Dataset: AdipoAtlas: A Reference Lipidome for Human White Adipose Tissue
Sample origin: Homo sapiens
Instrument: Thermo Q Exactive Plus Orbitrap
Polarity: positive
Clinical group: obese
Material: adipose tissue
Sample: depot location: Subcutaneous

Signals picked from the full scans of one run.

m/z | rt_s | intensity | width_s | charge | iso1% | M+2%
466.330 | 325 | 7.1e5 | 7 | 1 | 30 | -
320.958 | 325 | 6.4e5 | 5 | - | - | -
298.347 | 325 | 5.4e5 | 8 | - | - | -
218.949 | 325 | 4.9e5 | 9 | - | - | -
262.982 | 325 | 4.5e5 | 11 | - | - | -
399.358 | 328 | 1.2e6 | 4 | 1 | 21 | -
502.293 | 328 | 9.8e5 | 4 | - | - | -
297.991 | 328 | 9.8e5 | 3 | - | - | -
247.144 | 328 | 9.3e5 | 5 | - | - | -
464.314 | 328 | 7.4e5 | 5 | 1 | 31 | -
315.964 | 328 | 6.2e5 | 12 | - | - | -
166.052 | 328 | 5.6e5 | 15 | 1 | 15 | -
763.994 | 328 | 4.8e5 | 11 | - | - | -
165.077 | 333 | 2.6e6 | 3 | - | - | -
161.082 | 333 | 2.5e6 | 3 | 1 | 9 | -
179.093 | 333 | 2.1e6 | 3 | 1 | 10 | -
175.098 | 333 | 1.5e6 | 3 | - | - | -
167.093 | 333 | 1.4e6 | 9 | - | - | -
152.082 | 333 | 1.1e6 | 3 | - | - | -
154.098 | 333 | 1.1e6 | 9 | 1 | 11 | -
177.077 | 333 | 6.2e5 | 3 | - | - | -
200.093 | 333 | 5.8e5 | 3 | - | - | -
173.082 | 333 | 5.1e5 | 3 | - | - | -
164.118 | 333 | 4.5e5 | 10 | - | - | -
165.114 | 333 | 2.6e6 | 5 | - | - | -
175.985 | 335 | 2.7e6 | 10 | - | - | -
158.973 | 335 | 1.9e6 | 5 | - | - | -
438.298 | 335 | 1.5e6 | 3 | 1 | 24 | -
176.023 | 335 | 1.5e6 | 7 | - | - | -
231.116 | 335 | 1.3e6 | 10 | - | - | -
177.981 | 335 | 1.1e6 | 10 | - | - | -
217.050 | 335 | 1.1e6 | 2 | - | - | -
201.072 | 335 | 1.0e6 | 2 | - | - | -
193.986 | 335 | 1.0e6 | 7 | - | - | -
222.005 | 335 | 7.0e5 | 3 | - | - | -
161.968 | 335 | 6.6e5 | 2 | - | - | -
297.991 | 335 | 6.5e5 | 2 | - | - | -
162.969 | 335 | 6.4e5 | 11 | - | - | -
487.353 | 335 | 6.3e5 | 2 | 1 | 27 | -
298.150 | 335 | 5.9e5 | 3 | - | - | -
303.105 | 335 | 5.6e5 | 3 | - | - | -
176.983 | 335 | 5.4e5 | 7 | - | - | -
236.072 | 335 | 5.3e5 | 2 | - | - | -
170.129 | 335 | 5.2e5 | 5 | - | - | -
452.278 | 335 | 4.7e5 | 2 | - | - | -
183.062 | 337 | 1.8e6 | 5 | - | - | -
158.154 | 337 | 1.4e6 | 7 | 1 | 11 | -
474.291 | 337 | 4.8e5 | 5 | - | - | -
445.790 | 337 | 4.5e5 | 2 | - | - | -
202.975 | 339 | 9.0e5 | 3 | - | - | -
165.114 | 339 | 3.2e6 | 5 | 1 | 9 | -
165.051 | 339 | 3.1e6 | 7 | 1 | 13 | -
371.327 | 339 | 2.7e6 | 4 | 1 | 20 | -
199.999 | 339 | 2.4e6 | 5 | - | - | -
192.125 | 339 | 2.3e6 | 9 | - | - | -
186.996 | 339 | 2.1e6 | 2 | - | - | -
178.109 | 339 | 2.0e6 | 9 | - | - | -
268.999 | 339 | 1.7e6 | 3 | - | - | -
167.093 | 339 | 1.3e6 | 3 | - | - | -
176.093 | 339 | 1.3e6 | 9 | - | - | -
204.125 | 339 | 1.2e6 | 9 | - | - | -
164.921 | 339 | 1.2e6 | 3 | - | - | -
741.480 | 339 | 1.1e6 | 2 | 2 | 72 | -
179.129 | 339 | 1.1e6 | 9 | - | - | -
763.493 | 339 | 1.1e6 | 2 | 2 | 61 | -
222.005 | 339 | 1.0e6 | 2 | - | - | -
206.140 | 339 | 9.7e5 | 9 | - | - | -
152.118 | 339 | 9.4e5 | 9 | - | - | -
222.055 | 339 | 9.3e5 | 2 | - | - | -
155.129 | 339 | 9.3e5 | 10 | 1 | 9 | -
217.120 | 339 | 9.3e5 | 9 | - | - | -
445.288 | 339 | 9.0e5 | 4 | - | - | -
284.973 | 339 | 8.3e5 | 3 | - | - | -
235.013 | 339 | 7.0e5 | 2 | - | - | -
194.054 | 339 | 6.9e5 | 3 | - | - | -
196.052 | 339 | 6.8e5 | 2 | - | - | -
184.145 | 339 | 6.2e5 | 4 | - | - | -
164.093 | 339 | 6.2e5 | 10 | - | - | -
208.119 | 339 | 6.2e5 | 9 | - | - | -
193.109 | 339 | 6.0e5 | 9 | - | - | -
150.103 | 339 | 5.8e5 | 10 | - | - | -
183.124 | 339 | 5.7e5 | 9 | - | - | -
697.453 | 339 | 5.4e5 | 2 | 2 | 65 | -
218.140 | 339 | 5.3e5 | 9 | - | - | -
216.125 | 339 | 5.1e5 | 9 | - | - | -
169.145 | 339 | 4.9e5 | 10 | - | - | -
262.982 | 339 | 4.8e5 | 2 | - | - | -
191.129 | 339 | 4.8e5 | 9 | - | - | -
298.347 | 339 | 4.7e5 | 3 | - | - | -
184.108 | 339 | 4.7e5 | 9 | - | - | -
201.017 | 339 | 4.5e5 | 10 | - | - | -
194.104 | 339 | 4.5e5 | 9 | - | - | -
208.156 | 339 | 4.5e5 | 10 | - | - | -
161.082 | 342 | 9.0e5 | 2 | - | - | -
222.005 | 342 | 1.2e6 | 4 | - | - | -
158.973 | 343 | 1.4e6 | 3 | - | - | -
502.293 | 344 | 2.2e6 | 3 | 1 | 26 | -
150.105 | 344 | 1.9e6 | 4 | 1 | 16 | 89
487.353 | 344 | 1.3e6 | 2 | 1 | 25 | -
741.480 | 344 | 9.8e5 | 4 | 2 | 80 | -
763.493 | 344 | 8.9e5 | 3 | 2 | 89 | -
487.299 | 344 | 7.8e5 | 3 | 2 | 50 | -
297.991 | 344 | 7.1e5 | 3 | - | - | -
235.013 | 344 | 6.9e5 | 4 | - | - | -
482.325 | 344 | 5.6e5 | 2 | - | - | -
474.291 | 344 | 5.5e5 | 4 | 2 | 46 | -
452.278 | 344 | 5.0e5 | 4 | - | - | -
161.082 | 345 | 2.1e6 | 6 | - | - | -
200.093 | 345 | 5.0e5 | 7 | - | - | -
216.086 | 345 | 2.6e6 | 69 | 1 | 10 | -
165.077 | 345 | 1.8e6 | 4 | - | - | -
223.064 | 345 | 7.0e5 | 5 | - | - | -
165.077 | 347 | 1.8e6 | 2 | - | - | -
165.051 | 348 | 3.0e6 | 3 | 1 | 7 | 13
222.005 | 348 | 9.0e5 | 2 | - | - | -
222.055 | 348 | 7.0e5 | 2 | - | - | -
381.252 | 348 | 4.6e5 | 3 | - | - | -
211.013 | 348 | 2.6e6 | 8 | - | - | -
487.353 | 348 | 2.5e6 | 2 | 1 | 27 | -
199.999 | 348 | 2.3e6 | 5 | 1 | 4 | 23
187.058 | 348 | 1.9e6 | 5 | 1 | 9 | -
183.062 | 348 | 1.8e6 | 8 | - | - | -
186.996 | 348 | 1.3e6 | 2 | - | - | -
365.278 | 348 | 1.3e6 | 2 | 1 | 19 | -
158.973 | 348 | 1.3e6 | 6 | - | - | -
202.994 | 348 | 1.3e6 | 7 | - | - | -
445.288 | 348 | 1.3e6 | 2 | 2 | 39 | -
263.044 | 348 | 1.2e6 | 5 | 1 | 9 | -
763.493 | 348 | 1.2e6 | 2 | 2 | 73 | -
224.128 | 348 | 8.8e5 | 4 | - | - | -
741.480 | 348 | 7.8e5 | 2 | 2 | 81 | -
201.072 | 348 | 6.8e5 | 5 | - | - | -
480.309 | 348 | 6.5e5 | 2 | 1 | 33 | -
184.145 | 348 | 6.4e5 | 7 | - | - | -
482.324 | 348 | 6.2e5 | 2 | 1 | 29 | -
753.614 | 348 | 5.8e5 | 3 | 1 | 48 | -
719.466 | 348 | 5.8e5 | 3 | 2 | 70 | -
452.278 | 348 | 5.7e5 | 2 | 2 | 37 | -
235.013 | 348 | 5.6e5 | 4 | - | - | -
474.291 | 348 | 5.5e5 | 2 | 2 | 51 | -
297.991 | 348 | 5.2e5 | 3 | - | - | -
203.996 | 348 | 5.2e5 | 5 | - | - | -
201.017 | 348 | 5.2e5 | 2 | - | - | -
161.968 | 348 | 4.7e5 | 7 | - | - | -
176.023 | 349 | 1.0e6 | 3 | - | - | -
217.050 | 349 | 6.4e5 | 5 | - | - | -
162.969 | 349 | 4.7e5 | 6 | - | - | -
175.985 | 349 | 2.0e6 | 5 | 1 | 6 | 41
231.116 | 349 | 1.3e6 | 5 | - | - | -
182.102 | 349 | 9.0e5 | 4 | - | - | -
165.051 | 351 | 2.5e6 | 8 | - | - | -
176.023 | 351 | 1.0e6 | 2 | - | - | -
268.999 | 352 | 2.1e6 | 3 | - | - | -
164.921 | 352 | 1.3e6 | 4 | - | - | -
202.975 | 352 | 1.2e6 | 3 | - | - | -
284.973 | 352 | 1.1e6 | 3 | - | - | -
180.895 | 352 | 8.7e5 | 4 | - | - | -
218.949 | 352 | 6.6e5 | 3 | - | - | -
222.055 | 352 | 6.5e5 | 2 | - | - | -
212.074 | 353 | 3.0e6 | 23 | - | - | -
161.082 | 353 | 2.4e6 | 6 | 1 | 9 | -
165.077 | 353 | 2.1e6 | 6 | - | - | -
175.098 | 353 | 1.5e6 | 4 | 1 | 12 | -
167.093 | 353 | 1.3e6 | 15 | - | - | -
152.082 | 353 | 1.2e6 | 7 | 1 | 9 | -
202.109 | 353 | 1.1e6 | 5 | 1 | 9 | -
188.093 | 353 | 7.9e5 | 8 | - | - | -
164.101 | 353 | 6.7e5 | 7 | - | - | -
200.093 | 353 | 6.3e5 | 3 | 1 | 15 | -
177.077 | 353 | 6.2e5 | 4 | - | - | -
173.082 | 353 | 5.5e5 | 4 | - | - | -
216.125 | 353 | 5.0e5 | 6 | - | - | -
162.103 | 353 | 4.5e5 | 8 | - | - | -
165.114 | 354 | 3.0e6 | 9 | - | - | -
487.299 | 354 | 1.0e6 | 5 | 2 | 39 | -
785.506 | 354 | 5.6e5 | 3 | 2 | 64 | -
229.120 | 354 | 4.4e5 | 17 | - | - | -
202.109 | 355 | 8.1e5 | 2 | - | - | -
200.093 | 355 | 4.5e5 | 3 | - | - | -
158.093 | 356 | 1.7e6 | 8 | - | - | -
161.082 | 357 | 2.2e6 | 2 | - | - | -
189.114 | 357 | 5.8e5 | 2 | - | - | -
216.124 | 357 | 4.6e5 | 2 | - | - | -
280.954 | 358 | 1.7e6 | 3 | - | - | -
222.005 | 358 | 1.6e6 | 4 | - | - | -
198.989 | 358 | 1.3e6 | 2 | - | - | -
157.084 | 358 | 5.3e5 | 6 | - | - | -
198.951 | 358 | 4.6e5 | 4 | - | - | -
282.950 | 358 | 5.5e5 | 5 | - | - | -
244.954 | 359 | 8.5e5 | 4 | - | - | -
247.004 | 359 | 7.7e5 | 5 | - | - | -
329.007 | 359 | 6.3e5 | 4 | - | - | -
202.969 | 359 | 5.2e5 | 6 | - | - | -
364.953 | 359 | 5.2e5 | 4 | - | - | -
186.991 | 359 | 1.5e6 | 3 | - | - | -
293.010 | 359 | 6.1e5 | 8 | - | - | -
408.960 | 359 | 5.0e5 | 2 | - | - | -
838.572 | 360 | 1.3e6 | 3 | - | - | -
840.588 | 360 | 1.1e6 | 3 | - | - | -
1118.004 | 360 | 8.1e5 | 8 | - | - | -
1064.975 | 360 | 6.7e5 | 11 | - | - | -
749.992 | 360 | 6.3e5 | 6 | - | - | -
411.010 | 360 | 5.2e5 | 5 | - | - | -
426.988 | 361 | 3.4e6 | 9 | - | - | -
186.991 | 361 | 2.6e6 | 8 | - | - | -
789.991 | 361 | 2.4e6 | 10 | - | - | -
544.484 | 361 | 1.5e6 | 2 | - | - | -
1036.000 | 361 | 1.2e6 | 8 | - | - | -
186.989 | 361 | 1.2e6 | 5 | - | - | -
954.499 | 361 | 9.4e5 | 9 | - | - | -
517.982 | 361 | 7.6e5 | 5 | - | - | -
258.054 | 361 | 7.4e5 | 4 | - | - | -
457.016 | 361 | 6.0e5 | 9 | - | - | -
612.984 | 361 | 5.9e5 | 7 | - | - | -
318.075 | 361 | 2.0e6 | 4 | - | - | -
187.002 | 361 | 6.9e5 | 4 | - | - | -
234.056 | 361 | 4.5e5 | 3 | - | - | -
654.959 | 361 | 4.5e5 | 3 | - | - | -
582.995 | 362 | 2.8e6 | 5 | - | - | -
186.992 | 362 | 2.6e6 | 4 | - | - | -
664.998 | 362 | 2.1e6 | 8 | - | - | -
871.994 | 362 | 2.1e6 | 7 | 2 | 55 | -
747.001 | 362 | 2.0e6 | 6 | - | - | -
672.997 | 362 | 1.4e6 | 8 | - | - | -
626.487 | 362 | 1.3e6 | 6 | 2 | 54 | -
718.979 | 362 | 1.3e6 | 8 | 2 | 52 | -
900.968 | 362 | 1.1e6 | 11 | - | - | -
754.999 | 362 | 1.1e6 | 6 | - | - | -
837.003 | 362 | 9.1e5 | 6 | - | - | -
530.982 | 362 | 8.3e5 | 6 | - | - | -
556.009 | 362 | 7.8e5 | 2 | - | - | -
447.020 | 362 | 7.5e5 | 3 | - | - | -
1118.505 | 362 | 7.1e5 | 4 | - | - | -
1144.367 | 362 | 6.8e5 | 6 | - | - | -
839.575 | 362 | 6.7e5 | 4 | - | - | -
918.015 | 362 | 6.1e5 | 6 | - | - | -
1159.005 | 362 | 5.1e5 | 9 | - | - | -
809.961 | 362 | 4.9e5 | 9 | - | - | -
717.006 | 362 | 4.5e5 | 6 | - | - | -
186.912 | 362 | 4.5e5 | 10 | - | - | -
666.987 | 363 | 3.5e6 | 10 | 1 | 21 | -
500.992 | 363 | 3.3e6 | 7 | 1 | 16 | -
1007.528 | 363 | 3.2e6 | 6 | - | - | -
508.991 | 363 | 2.7e6 | 8 | 1 | 15 | -
748.990 | 363 | 2.5e6 | 10 | 2 | 57 | -
595.975 | 363 | 2.5e6 | 5 | 1 | 38 | -
636.976 | 363 | 2.1e6 | 5 | 2 | 40 | -
830.992 | 363 | 2.1e6 | 6 | 2 | 86 | -
585.485 | 363 | 1.9e6 | 3 | - | - | -
912.996 | 363 | 1.8e6 | 2 | - | - | -
590.994 | 363 | 1.7e6 | 9 | - | - | -
1171.534 | 363 | 1.6e6 | 4 | 2 | 170 | -
829.004 | 363 | 1.3e6 | 7 | - | - | -
790.493 | 363 | 1.3e6 | 5 | - | - | -
911.007 | 363 | 1.3e6 | 2 | - | - | -
1077.002 | 363 | 1.2e6 | 7 | - | - | -
667.488 | 363 | 1.1e6 | 8 | 2 | 65 | -
708.990 | 363 | 1.1e6 | 5 | - | - | -
554.973 | 363 | 1.0e6 | 8 | - | - | -
913.498 | 363 | 9.5e5 | 3 | - | - | -
759.981 | 363 | 9.4e5 | 9 | 2 | 64 | -
444.960 | 363 | 8.8e5 | 15 | - | - | -
993.011 | 363 | 7.8e5 | 5 | - | - | -
1144.033 | 363 | 7.5e5 | 4 | - | - | -
608.967 | 363 | 7.4e5 | 9 | - | - | -
1116.365 | 363 | 7.2e5 | 5 | - | - | -
1077.504 | 363 | 6.8e5 | 4 | - | - | -
1116.698 | 363 | 6.3e5 | 6 | - | - | -
186.986 | 363 | 6.2e5 | 9 | - | - | -
596.476 | 363 | 5.0e5 | 10 | - | - | -
250.051 | 363 | 4.9e5 | 10 | - | - | -
707.988 | 363 | 3.1e6 | 7 | 2 | 45 | -
638.514 | 363 | 2.2e6 | 5 | 2 | 42 | -
597.513 | 363 | 1.2e6 | 5 | - | - | -
677.978 | 363 | 1.1e6 | 8 | - | - | -
982.972 | 363 | 8.8e5 | 9 | - | - | -
277.098 | 363 | 8.2e5 | 15 | - | - | -
238.067 | 363 | 5.6e5 | 11 | - | - | -
953.998 | 364 | 1.3e6 | 7 | - | - | -
800.982 | 364 | 8.7e5 | 4 | - | - | -
1036.502 | 364 | 5.8e5 | 5 | - | - | -
490.963 | 364 | 5.5e5 | 14 | - | - | -
978.578 | 364 | 1.4e6 | 2 | 1 | 44 | -
241.975 | 364 | 1.2e6 | 5 | - | - | -
181.028 | 364 | 9.4e5 | 3 | - | - | -
754.009 | 364 | 7.8e5 | 6 | - | - | -
762.521 | 364 | 6.0e5 | 6 | - | - | -
268.977 | 364 | 4.7e5 | 8 | - | - | -
812.556 | 365 | 2.8e6 | 8 | 1 | 47 | -
336.986 | 365 | 2.6e6 | 9 | - | - | -
228.022 | 365 | 2.1e6 | 2 | - | - | -
898.591 | 365 | 2.1e6 | 5 | 1 | 58 | -
894.559 | 365 | 9.9e5 | 6 | 1 | 71 | -
596.986 | 365 | 8.4e5 | 7 | - | - | -
253.066 | 365 | 2.2e6 | 4 | - | - | -
433.017 | 365 | 1.7e6 | 8 | - | - | -
268.986 | 365 | 1.6e6 | 8 | - | - | -
515.028 | 365 | 1.5e6 | 7 | - | - | -
351.011 | 365 | 1.4e6 | 12 | - | - | -
269.014 | 365 | 1.4e6 | 9 | - | - | -
518.015 | 365 | 1.0e6 | 7 | - | - | -
795.010 | 365 | 8.2e5 | 8 | - | - | -
354.009 | 365 | 6.6e5 | 11 | - | - | -
351.017 | 365 | 6.4e5 | 12 | - | - | -
335.069 | 365 | 6.4e5 | 7 | - | - | -
268.952 | 365 | 6.3e5 | 8 | - | - | -
828.796 | 365 | 5.0e5 | 4 | - | - | -
625.985 | 366 | 3.4e6 | 4 | - | - | -
269.008 | 366 | 2.3e6 | 9 | - | - | -
994.999 | 366 | 1.2e6 | 3 | - | - | -
175.096 | 366 | 1.2e6 | 7 | - | - | -
283.014 | 366 | 8.5e5 | 3 | - | - | -
400.078 | 366 | 8.5e5 | 9 | - | - | -
340.057 | 366 | 7.9e5 | 13 | - | - | -
220.167 | 366 | 7.6e5 | 5 | - | - | -
269.017 | 366 | 7.2e5 | 7 | - | - | -
269.043 | 366 | 7.1e5 | 8 | - | - | -
157.084 | 366 | 6.1e5 | 8 | - | - | -
201.011 | 366 | 4.7e5 | 6 | - | - | -
231.084 | 366 | 1.4e6 | 3 | - | - | -
258.054 | 366 | 7.0e5 | 11 | - | - | -
318.075 | 367 | 1.9e6 | 8 | - | - | -
172.980 | 367 | 1.3e6 | 12 | - | - | -
269.994 | 367 | 5.3e5 | 6 | - | - | -
186.992 | 368 | 1.6e6 | 4 | - | - | -
187.001 | 368 | 1.1e6 | 6 | - | - | -
268.983 | 368 | 9.5e5 | 5 | - | - | -
599.985 | 368 | 7.5e5 | 4 | - | - | -
187.004 | 368 | 7.1e5 | 11 | - | - | -
345.988 | 368 | 6.1e5 | 8 | - | - | -
329.007 | 368 | 4.9e5 | 12 | - | - | -
411.010 | 368 | 4.6e5 | 10 | - | - | -
186.991 | 369 | 2.3e6 | 7 | - | - | -
241.975 | 369 | 1.2e6 | 2 | - | - | -
775.288 | 369 | 6.6e5 | 5 | - | - | -
158.027 | 370 | 3.0e6 | 4 | - | - | -
530.981 | 370 | 2.7e6 | 3 | - | - | -
271.973 | 370 | 2.6e6 | 2 | - | - | -
165.077 | 370 | 2.0e6 | 4 | - | - | -
212.074 | 370 | 1.9e6 | 7 | - | - | -
161.082 | 370 | 1.8e6 | 3 | - | - | -
435.979 | 370 | 1.2e6 | 2 | - | - | -
612.984 | 370 | 1.1e6 | 3 | - | - | -
733.785 | 370 | 1.0e6 | 4 | 2 | 55 | -
152.082 | 370 | 9.6e5 | 6 | - | - | -
517.982 | 370 | 9.4e5 | 7 | - | - | -
353.976 | 370 | 8.9e5 | 6 | - | - | -
854.567 | 370 | 8.9e5 | 4 | - | - | -
156.077 | 370 | 8.7e5 | 4 | - | - | -
526.964 | 370 | 7.9e5 | 5 | - | - | -
175.098 | 370 | 7.8e5 | 11 | - | - | -
610.781 | 370 | 7.3e5 | 6 | 2 | 47 | -
328.927 | 370 | 7.2e5 | 4 | - | - | -
164.921 | 370 | 7.0e5 | 5 | - | - | -
938.793 | 370 | 6.8e5 | 3 | - | - | -
1020.795 | 370 | 5.0e5 | 5 | - | - | -
763.992 | 370 | 4.9e5 | 6 | - | - | -
215.089 | 370 | 4.9e5 | 5 | - | - | -
408.960 | 370 | 4.8e5 | 4 | - | - | -
837.003 | 370 | 4.7e5 | 4 | - | - | -
897.791 | 370 | 4.6e5 | 4 | 2 | 105 | -
844.763 | 370 | 4.4e5 | 3 | 2 | 70 | -
268.991 | 370 | 3.2e6 | 5 | - | - | -
1034.566 | 371 | 2.3e6 | 4 | 1 | 58 | 25
856.583 | 371 | 1.7e6 | 5 | 1 | 55 | -
1116.569 | 371 | 1.5e6 | 4 | 1 | 71 | 23
774.786 | 371 | 1.3e6 | 4 | - | - | -
802.572 | 371 | 1.1e6 | 5 | 1 | 57 | -
856.789 | 371 | 8.7e5 | 6 | 2 | 65 | -
815.787 | 371 | 8.7e5 | 5 | 2 | 98 | -
938.585 | 371 | 7.3e5 | 8 | 1 | 46 | -
282.950 | 371 | 6.3e5 | 4 | - | - | -
247.004 | 371 | 6.1e5 | 6 | - | - | -
884.574 | 371 | 5.5e5 | 4 | - | - | -
468.972 | 371 | 5.3e5 | 4 | - | - | -
363.955 | 371 | 5.0e5 | 4 | - | - | -
993.563 | 371 | 4.7e5 | 3 | - | - | -
885.764 | 371 | 4.6e5 | 3 | - | - | -
953.064 | 371 | 4.5e5 | 3 | - | - | -
912.570 | 371 | 2.5e6 | 4 | 1 | 75 | -
764.559 | 371 | 2.4e6 | 4 | 1 | 43 | -
198.185 | 371 | 1.8e6 | 6 | 1 | 19 | -
996.589 | 371 | 1.7e6 | 4 | 1 | 49 | -
280.954 | 371 | 1.5e6 | 5 | - | - | -
362.957 | 371 | 1.4e6 | 7 | - | - | -
868.544 | 371 | 1.1e6 | 3 | 1 | 48 | -
911.559 | 371 | 1.1e6 | 3 | - | - | -
858.599 | 371 | 1.0e6 | 4 | 1 | 46 | -
810.569 | 371 | 1.0e6 | 3 | 2 | 91 | -
933.573 | 371 | 7.8e5 | 2 | - | - | -
994.573 | 371 | 7.2e5 | 4 | 1 | 57 | -
974.575 | 371 | 6.6e5 | 4 | 2 | 60 | -
912.063 | 371 | 6.0e5 | 2 | - | - | -
364.953 | 371 | 5.7e5 | 8 | - | - | -
780.590 | 371 | 5.5e5 | 5 | 1 | 44 | -
755.798 | 371 | 5.2e5 | 3 | - | - | -
1032.550 | 371 | 5.0e5 | 3 | - | - | -
891.564 | 371 | 4.9e5 | 2 | - | - | -
892.572 | 371 | 4.8e5 | 4 | 2 | 94 | -
871.061 | 371 | 4.6e5 | 3 | - | - | -
